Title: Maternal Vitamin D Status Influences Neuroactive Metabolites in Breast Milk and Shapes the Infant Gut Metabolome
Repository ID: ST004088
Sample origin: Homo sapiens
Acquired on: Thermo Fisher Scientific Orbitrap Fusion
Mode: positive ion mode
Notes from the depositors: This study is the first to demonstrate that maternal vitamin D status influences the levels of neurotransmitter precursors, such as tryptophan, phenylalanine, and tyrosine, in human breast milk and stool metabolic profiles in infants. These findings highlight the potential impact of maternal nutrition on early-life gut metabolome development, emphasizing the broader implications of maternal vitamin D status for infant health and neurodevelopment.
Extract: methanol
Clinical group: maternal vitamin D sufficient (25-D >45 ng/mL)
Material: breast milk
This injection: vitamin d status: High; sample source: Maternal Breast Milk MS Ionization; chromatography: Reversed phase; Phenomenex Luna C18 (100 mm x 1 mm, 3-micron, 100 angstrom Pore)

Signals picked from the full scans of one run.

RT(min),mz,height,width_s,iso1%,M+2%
2.03,418.1552,1.2e4,7,-,-
2.03,435.1492,1.2e4,10,-,-
2.04,181.0707,1.1e5,3,-,-
2.04,617.2276,5.8e4,21,-,-
2.04,610.2249,3.3e4,6,-,-
2.04,434.1863,2.6e4,18,-,-
2.04,637.2437,2.4e4,24,-,-
2.04,248.1492,2.1e4,7,-,-
2.04,537.1967,2.1e4,12,51,-
2.04,262.1285,1.3e4,6,-,-
2.05,343.1354,6.3e4,6,-,-
2.05,343.1094,3.5e4,3,-,-
2.05,325.1278,3.2e4,15,-,-
2.05,446.1863,1.8e4,13,-,-
2.05,371.2797,1.4e4,18,-,-
2.05,183.1744,1.2e4,41,-,-
2.06,430.1915,7.3e4,13,-,-
2.06,402.1603,5.1e4,16,-,-
2.06,371.2870,1.6e4,15,-,-
2.06,245.9821,1.4e4,23,-,-
2.06,449.2053,1.3e4,7,-,-
2.07,371.3005,8.5e4,8,-,-
2.07,488.3942,2.0e4,9,-,-
2.08,372.1498,3.1e4,15,-,-
2.08,140.0819,2.0e4,20,-,-
2.08,616.1681,1.7e4,20,-,-
2.08,265.0843,1.3e4,15,-,-
2.08,272.5556,1.3e4,3,-,-
2.09,416.1760,4.2e4,14,-,-
2.09,543.6404,2.2e4,10,-,-
2.09,371.3444,1.9e4,24,-,-
2.09,540.1427,1.7e4,20,73,-
2.10,418.1915,1.1e5,13,19,-
2.10,533.1543,7.6e4,13,42,-
2.10,444.3679,2.1e4,26,-,-
2.10,343.1035,1.3e4,7,-,-
2.10,372.0809,9.8e4,14,-,-
2.10,354.1082,8.6e4,15,39,-
2.10,448.2020,5.7e4,14,-,-
2.10,542.6427,5.1e4,14,80,-
